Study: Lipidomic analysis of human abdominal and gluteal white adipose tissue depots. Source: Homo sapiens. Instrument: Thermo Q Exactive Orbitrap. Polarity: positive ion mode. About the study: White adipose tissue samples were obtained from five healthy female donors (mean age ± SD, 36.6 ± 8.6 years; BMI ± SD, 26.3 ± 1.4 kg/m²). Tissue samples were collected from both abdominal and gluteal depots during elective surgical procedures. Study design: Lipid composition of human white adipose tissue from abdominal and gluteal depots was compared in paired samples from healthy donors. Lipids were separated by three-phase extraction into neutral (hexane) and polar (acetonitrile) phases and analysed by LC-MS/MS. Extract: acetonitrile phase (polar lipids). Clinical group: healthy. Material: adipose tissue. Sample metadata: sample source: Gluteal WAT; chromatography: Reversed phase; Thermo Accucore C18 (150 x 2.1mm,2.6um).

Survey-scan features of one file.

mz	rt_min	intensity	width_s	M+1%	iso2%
486.3799	26.23	5.7e4	35	-	-
271.1160	26.23	5.4e4	48	-	-
297.2068	26.23	5.0e4	24	-	-
341.0943	26.27	6.9e4	19	-	-
369.2642	26.27	5.9e4	125	-	-
420.9690	26.27	5.8e4	146	-	-
481.2854	26.27	4.9e4	40	-	-
252.2042	26.32	5.7e4	186	-	-
267.2324	26.32	5.4e4	24	-	-
489.8771	26.36	6.1e4	114	-	-
627.5407	26.36	6.0e4	24	-	-
601.4724	26.36	4.8e4	24	-	-
837.7379	26.40	7.1e4	316	-	-
329.3614	26.40	5.1e4	35	-	-
642.5338	26.45	6.0e4	29	-	-
863.7541	26.45	5.7e4	53	-	-
876.7352	26.45	5.2e4	21	-	-
392.9375	26.45	5.2e4	21	-	-
326.2332	26.49	7.2e4	186	-	-
675.4161	26.49	6.2e4	109	-	-
853.7302	26.49	5.9e4	103	-	-
820.7798	26.49	5.4e4	27	-	-
557.8649	26.49	5.3e4	21	-	-
615.5797	26.49	5.2e4	48	-	-
413.2384	26.54	4.8e4	53	-	-
894.8106	26.58	7.1e4	48	-	-
659.5144	26.58	6.1e4	19	-	-
549.4887	26.58	5.9e4	43	-	-
623.3052	26.58	5.8e4	162	-	-
370.2957	26.63	9.6e4	1249	-	-
409.3730	26.63	5.0e4	24	-	-
518.4070	26.71	5.6e4	93	-	-
687.4443	26.80	6.9e4	24	-	-
352.9845	26.80	5.1e4	13	-	-
460.2937	26.85	6.1e4	37	-	-
450.3587	26.89	7.5e4	172	-	-
504.3212	26.89	6.1e4	279	-	-
627.2378	26.89	5.9e4	32	-	-
422.3273	26.94	1.6e5	308	-	-
648.4639	26.94	9.1e4	526	-	-
317.3056	26.94	5.9e4	82	-	-
459.3032	26.98	8.4e4	763	-	-
773.2762	26.98	8.1e4	236	-	-
335.2568	26.98	7.3e4	90	-	-
687.2032	26.98	6.8e4	300	-	-
282.2798	27.02	8.4e4	371	-	-
638.3102	27.02	7.3e4	342	-	-
276.8790	27.02	7.0e4	138	-	-
593.5996	27.02	6.5e4	212	-	-
774.2749	27.02	6.5e4	104	-	-
797.7435	27.02	5.4e4	48	-	-
358.1510	27.02	5.4e4	32	-	-
855.7427	27.02	5.2e4	29	-	-
353.2310	27.02	5.0e4	27	-	-
684.6135	27.07	7.7e4	167	-	-
464.3751	27.07	7.3e4	348	-	-
566.5716	27.07	7.0e4	106	-	-
537.1677	27.07	6.8e4	172	-	-
419.8154	27.07	6.5e4	114	-	-
699.5975	27.11	7.6e4	294	-	-
601.4720	27.11	6.8e4	45	-	-
810.7535	27.11	6.5e4	48	-	-
264.8531	27.11	6.1e4	69	-	-
461.3658	27.11	5.7e4	37	-	-
419.2479	27.20	2.7e5	790	-	-
315.2537	27.20	1.2e5	942	-	-
425.3663	27.20	1.1e5	947	-	-
287.2223	27.20	1.1e5	870	-	-
311.1273	27.20	7.3e4	231	-	-
659.5146	27.20	5.2e4	16	-	-
341.2691	27.20	5.0e4	27	-	-
419.3165	27.25	5.9e5	736	28	-
313.0978	27.25	1.1e5	355	-	-
263.0821	27.25	9.2e4	387	-	-
298.2025	27.25	5.6e4	50	-	-
550.2190	27.29	9.3e4	563	-	-
272.2227	27.29	6.0e4	72	-	-
333.3353	27.29	5.9e4	117	-	-
356.3892	27.29	5.2e4	13	-	-
255.2324	27.33	1.7e5	1235	-	-
902.8190	27.33	6.6e4	74	-	-
415.1067	27.33	6.4e4	66	-	-
544.4245	27.33	5.8e4	16	-	-
407.2798	27.33	5.3e4	21	-	-
646.3813	27.38	3.1e5	934	-	-
291.8722	27.38	8.5e4	183	-	-
688.5226	27.38	6.7e4	146	-	-
575.8483	27.38	5.5e4	21	-	-
710.6306	27.38	4.8e4	19	-	-
637.3067	27.42	2.0e5	592	-	-
303.2901	27.42	6.4e4	82	-	-
417.8184	27.42	6.4e4	45	-	-
283.8404	27.42	5.9e4	45	-	-
281.8434	27.42	5.2e4	58	-	-
558.4373	27.42	5.2e4	19	-	-
402.3584	27.42	5.1e4	19	-	-
389.2695	27.42	5.0e4	27	-	-
528.7722	27.42	4.9e4	19	-	-
427.8475	27.47	1.6e5	432	-	-
363.2534	27.47	1.3e5	622	-	-
701.2562	27.47	7.2e4	196	-	-
761.2224	27.47	5.8e4	37	-	-
908.7915	27.51	8.1e4	252	-	-
392.7963	27.51	6.8e4	74	-	-
532.3857	27.51	6.7e4	66	-	-
352.2470	27.51	6.1e4	26	-	-
460.7841	27.51	6.1e4	34	-	-
352.9848	27.51	5.6e4	13	-	-
361.8567	27.55	6.2e4	74	-	-
270.3162	27.55	5.9e4	56	-	-
317.1158	27.55	5.1e4	13	-	-
551.5046	27.60	1.8e5	803	-	-
297.2067	27.60	5.7e4	37	-	-
311.2952	27.60	5.0e4	21	-	-
284.9619	27.64	2.9e5	395	-	-
334.8375	27.64	7.9e4	143	-	-
332.8405	27.64	7.8e4	180	-	-
633.8075	27.64	7.7e4	61	-	-
256.8214	27.64	6.7e4	53	-	-
266.8502	27.64	6.0e4	90	-	-
275.2010	27.64	5.3e4	37	-	-
833.2424	27.64	5.0e4	21	-	-
461.3657	27.69	6.0e4	42	-	-
487.8035	27.69	5.1e4	26	-	-
359.8595	27.73	1.1e5	292	-	-
353.2309	27.73	6.0e4	34	-	-
480.3698	27.77	5.9e4	40	-	-
518.3705	27.77	5.7e4	72	-	-
640.5887	27.77	5.3e4	24	-	-
485.8066	27.82	6.8e4	74	-	-
863.7548	27.82	6.0e4	34	-	-
659.5148	27.82	5.6e4	53	-	-
585.4776	27.82	5.3e4	90	-	-
402.8253	27.86	1.6e5	395	-	-
448.3514	27.86	8.6e4	547	-	-
261.1493	27.86	6.5e4	186	-	-
528.7718	27.86	5.8e4	58	-	-
596.7593	27.86	5.6e4	40	-	-
400.8284	27.91	1.7e5	387	-	-
273.2624	27.91	1.2e5	1270	-	-
352.2469	27.91	6.2e4	130	-	-
550.5115	27.91	6.0e4	16	-	-
341.2691	27.91	5.5e4	34	-	-
391.3417	27.91	5.1e4	21	-	-
712.6095	27.91	5.1e4	40	-	-
832.2423	27.95	7.4e4	537	-	-
310.2385	27.95	6.0e4	32	-	-
298.2023	27.95	5.7e4	32	-	-
457.2757	27.95	4.9e4	19	-	-
328.0821	28.00	2.5e5	763	-	-
838.7502	28.00	1.5e5	1119	-	-
252.9978	28.04	2.0e5	595	-	-
328.0121	28.08	1.4e5	574	-	-
429.8444	28.08	1.0e5	475	-	-
285.2987	28.08	9.0e4	835	-	-
601.4722	28.08	6.2e4	58	-	-
894.8133	28.08	5.1e4	16	-	-
523.4735	28.13	7.7e4	170	-	-
448.2811	28.13	4.9e4	26	-	-
252.0507	28.17	9.4e4	768	-	-
304.2490	28.17	5.8e4	26	-	-
371.8854	28.22	6.8e4	377	-	-
476.3307	28.22	5.9e4	26	-	-
642.5328	28.22	5.6e4	34	-	-
542.9291	28.26	5.9e4	19	-	-
555.7911	28.26	5.4e4	40	-	-
468.8161	28.30	1.4e5	398	-	-
373.2957	28.30	6.3e4	170	-	-
389.2694	28.30	5.4e4	29	-	-
710.6301	28.30	5.3e4	19	-	-
433.3323	28.35	1.4e5	406	-	-
495.8351	28.35	1.3e5	659	-	-
336.2388	28.35	5.9e4	159	-	-
317.3057	28.35	5.9e4	34	-	-
251.0007	28.39	2.8e5	675	-	-
328.2572	28.39	7.1e4	183	-	-
324.2176	28.39	6.8e4	37	-	-
388.3431	28.44	1.2e5	1243	-	-
288.9559	28.44	9.7e4	430	-	-
326.3426	28.44	6.4e4	122	-	-
310.2384	28.44	5.7e4	16	-	-
415.1067	28.44	5.2e4	19	-	-
497.8321	28.48	9.2e4	379	-	-
303.2900	28.48	6.2e4	80	-	-
585.4775	28.48	6.1e4	16	-	-
724.6102	28.48	5.8e4	85	-	-
351.2532	28.48	4.9e4	24	-	-
867.7847	28.53	1.1e5	1103	-	-
893.8008	28.53	1.1e5	1092	-	-
712.6097	28.53	6.5e4	19	-	-
559.5173	28.53	6.4e4	50	-	-
356.3893	28.53	5.9e4	69	-	-
660.2925	28.53	5.5e4	19	-	-
274.8819	28.57	1.1e5	440	-	-
301.9009	28.57	9.3e4	1071	-	-
565.8198	28.57	8.0e4	515	-	-
252.2041	28.57	6.1e4	82	-	-
631.8102	28.61	1.1e5	560	-	-
532.3858	28.61	6.8e4	56	-	-
363.1724	28.61	6.5e4	135	-	-
341.2690	28.61	6.2e4	21	-	-
833.2429	28.61	5.4e4	27	-	-
286.9588	28.66	2.9e5	387	-	-
536.8037	28.66	1.4e5	411	-	-
414.8508	28.66	6.7e4	29	-	-
585.5299	28.66	6.6e4	143	-	-
264.8531	28.66	5.4e4	32	-	-
475.3108	28.70	9.4e4	643	-	-
344.8664	28.75	1.7e5	504	-	-
329.1601	28.75	5.5e4	53	-	-
270.2797	28.79	1.6e5	395	-	-
401.2184	28.79	1.2e5	790	-	-
855.7434	28.79	5.4e4	29	-	-
537.1674	28.84	7.1e4	29	-	-
659.5147	28.84	6.1e4	21	-	-
367.2469	28.84	5.6e4	37	-	-
538.8008	28.88	1.3e5	409	-	-
672.7787	28.88	1.1e5	339	-	-
275.2013	28.88	6.3e4	29	-	-
402.3585	28.88	5.8e4	88	-	-
251.0474	28.92	6.2e5	1033	-	-
314.2778	28.92	1.1e5	1187	-	-
337.2165	28.92	8.4e4	488	-	-
255.1961	28.92	7.1e4	521	-	-
500.3960	28.92	5.5e4	37	-	-
432.3330	28.97	1.0e5	1192	-	-
358.2010	28.97	6.7e4	77	-	-
369.2643	28.97	5.1e4	24	-	-
351.2531	29.01	6.2e4	27	-	-
385.1788	29.01	6.1e4	56	-	-
310.2387	29.01	6.0e4	19	-	-
369.8886	29.06	1.9e5	1087	-	-
259.1910	29.06	1.3e5	814	-	-
257.1905	29.06	1.3e5	590	-	-
563.8229	29.06	1.3e5	606	-	-
585.4777	29.06	6.3e4	11	-	-
357.2044	29.06	5.9e4	29	-	-
264.8531	29.06	5.6e4	19	-	-
518.4067	29.06	5.3e4	19	-	-
774.2745	29.10	6.1e4	40	-	-
268.2124	29.15	1.1e5	1251	-	-
672.5267	29.15	9.4e4	255	-	-
325.2929	29.15	6.8e4	191	-	-
684.6137	29.15	6.8e4	45	-	-
427.2462	29.15	5.9e4	27	-	-
863.7542	29.19	6.7e4	69	-	-
377.3271	29.23	1.1e5	1174	-	-
585.5295	29.23	6.3e4	21	-	-
470.8130	29.28	1.3e5	406	-	-
376.2703	29.28	1.2e5	525	-	-
300.2175	29.28	7.3e4	141	-	-
531.4095	29.28	7.2e4	218	-	-
341.0943	29.28	6.4e4	180	-	-
518.3703	29.28	5.7e4	21	-	-
710.6305	29.28	5.4e4	48	-	-
546.9161	29.32	6.4e4	88	-	-
334.8376	29.32	6.2e4	29	-	-
693.8391	29.37	6.1e4	27	-	-
253.1430	29.37	5.1e4	19	-	-
478.1794	29.41	9.3e4	579	-	-
767.7853	29.41	8.5e4	308	-	-
904.7630	29.41	8.2e4	555	-	-
475.4158	29.41	8.2e4	212	-	-
660.2923	29.41	7.1e4	35	-	-
408.9175	29.41	6.7e4	32	-	-
314.1474	29.46	2.5e5	744	-	-
549.4887	29.46	7.3e4	202	-	-
328.2572	29.46	6.8e4	37	-	-
1032.7745	29.46	6.8e4	29	-	-
518.8847	29.46	6.0e4	45	-	-
493.1228	29.50	6.8e4	61	-	-
832.2425	29.50	6.6e4	29	-	-
362.2267	29.50	5.6e4	27	-	-
356.2893	29.54	7.4e4	481	-	-
559.5172	29.54	6.0e4	27	-	-
518.4068	29.54	5.4e4	40	-	-
383.3164	29.59	7.9e4	531	-	-
263.1648	29.59	7.7e4	640	-	-
593.5995	29.59	6.5e4	48	-	-
476.9048	29.59	5.3e4	24	-	-
638.5733	29.63	7.9e4	119	-	-
701.2557	29.63	7.1e4	58	-	-
372.3203	29.68	2.5e5	661	-	-
614.5734	29.68	7.5e4	614	-	-
271.1158	29.68	7.3e4	112	-	-
329.1600	29.68	6.7e4	37	-	-
325.2378	29.72	7.3e4	694	-	-
427.2461	29.72	6.4e4	69	-	-
523.4733	29.72	5.6e4	19	-	-
391.3419	29.77	5.9e4	61	-	-
546.9158	29.77	5.7e4	24	-	-
315.1788	29.77	5.6e4	35	-	-
357.2041	29.77	5.3e4	27	-	-
342.8694	29.81	2.7e5	566	-	-
256.2641	29.81	1.7e5	971	-	-
808.7537	29.81	7.7e4	64	-	-
794.7241	29.81	6.4e4	24	-	-
711.8239	29.85	7.2e4	42	-	-
341.0943	29.85	5.6e4	24	-	-
381.2257	29.90	1.0e5	419	-	-
257.1000	29.90	9.9e4	1022	-	-
416.3548	29.90	9.8e4	699	-	-
313.2742	29.94	5.1e5	1519	-	-
309.2278	29.94	1.9e5	1543	-	-
399.2515	29.94	1.8e5	1297	-	-
531.4092	29.94	7.0e4	64	-	-
356.3893	29.94	5.9e4	24	-	-
335.2212	29.99	8.6e4	643	-	-
326.2331	29.99	7.0e4	106	-	-
351.2527	29.99	6.5e4	37	-	-
523.4734	29.99	6.4e4	34	-	-
277.1289	30.03	1.7e5	816	-	-
478.9283	30.03	8.6e4	398	-	-
879.8221	30.03	6.8e4	66	-	-
606.7882	30.07	1.2e5	411	-	-
699.7976	30.07	9.0e4	598	-	-
643.8362	30.07	7.5e4	80	-	-
272.2227	30.07	5.7e4	13	-	-
415.2735	30.12	3.1e5	776	-	-
553.4609	30.12	1.6e5	536	-	-
585.5298	30.12	6.8e4	56	-	-
281.2118	30.12	6.5e4	34	-	-
310.2376	30.12	6.5e4	24	-	-
866.7810	30.16	2.1e5	1097	-	-
835.7719	30.16	6.6e4	16	-	-
408.9177	30.16	6.0e4	21	-	-
470.3338	30.21	1.1e5	683	-	-
432.2817	30.21	7.0e4	85	-	-
363.1724	30.21	6.1e4	93	-	-
476.3308	30.21	5.7e4	24	-	-
442.3023	30.25	2.1e5	651	-	-
740.7662	30.25	9.6e4	284	-	-
286.9078	30.25	8.6e4	369	-	-
362.2266	30.25	6.3e4	42	-	-
475.4156	30.25	6.3e4	42	-	-
267.2324	30.30	7.2e4	247	-	-
369.2640	30.30	6.6e4	34	-	-
402.3585	30.30	6.2e4	29	-	-
481.2849	30.30	5.8e4	72	-	-
275.2587	30.34	1.7e5	768	-	-
370.1292	30.34	1.6e5	702	-	-
439.1514	30.34	6.8e4	24	-	-
618.3499	30.38	2.3e5	750	-	-
269.2481	30.38	1.1e5	1225	-	-
554.4634	30.38	8.1e4	371	-	-
905.7613	30.38	7.9e4	236	-	-
333.3352	30.38	6.7e4	233	-	-
252.2042	30.38	6.7e4	16	-	-
289.2743	30.47	1.2e5	862	-	-
633.8076	30.47	8.0e4	202	-	-
409.2574	30.47	6.3e4	58	-	-
532.3858	30.47	6.3e4	40	-	-
493.1230	30.47	5.5e4	21	-	-
876.7378	30.52	8.6e4	294	-	-
600.4688	30.56	1.7e5	1028	36	-
261.1492	30.56	6.5e4	45	-	-
358.2011	30.56	6.1e4	40	-	-
319.2849	30.60	1.1e5	1190	-	-
251.1634	30.60	9.3e4	531	-	-
371.8853	30.60	6.2e4	48	-	-
252.1893	30.65	1.2e5	1265	-	-
464.9125	30.65	9.3e4	318	-	-
808.7531	30.65	7.4e4	56	-	-
373.2956	30.65	7.1e4	40	-	-
771.8567	30.65	5.8e4	24	-	-
285.2430	30.69	1.1e5	1254	-	-
835.7724	30.69	6.7e4	53	-	-
367.2469	30.69	5.9e4	21	-	-
496.4220	30.74	2.8e5	1348	-	-
265.2168	30.74	1.4e5	808	-	-
592.5425	30.74	1.0e5	592	-	-
280.1631	30.78	2.6e5	758	-	-
276.8790	30.78	6.5e4	34	-	-
269.1751	30.82	7.9e4	694	-	-
586.5422	30.87	2.8e5	1152	-	-
273.1855	30.87	2.3e5	683	-	-
404.3016	30.87	9.8e4	1219	-	-
615.4871	30.87	9.3e4	1033	-	-
311.1274	30.87	6.6e4	58	-	-
518.3703	30.87	6.4e4	16	-	-
279.1806	30.91	8.8e4	1097	-	-
894.8093	30.91	6.2e4	26	-	-
409.3730	30.91	5.8e4	32	-	-
413.2382	30.91	5.5e4	24	-	-
742.7631	30.96	9.2e4	337	-	-
283.2269	30.96	8.8e4	960	-	-
453.3989	30.96	8.3e4	718	-	-
385.2356	31.00	1.6e5	350	-	-
527.4359	31.00	1.5e5	1144	-	-
674.7757	31.00	1.2e5	323	-	-
430.2662	31.00	6.4e4	29	-	-
675.4159	31.00	6.4e4	72	-	-
308.2802	31.05	1.2e5	763	-	-
711.8231	31.05	6.2e4	53	-	-
475.4155	31.09	6.8e4	72	-	-
336.2386	31.09	6.6e4	34	-	-
436.8590	31.09	5.8e4	19	-	-
439.8728	31.13	1.2e5	891	-	-
450.8967	31.13	1.0e5	268	-	-
570.4378	31.13	9.7e4	776	-	-
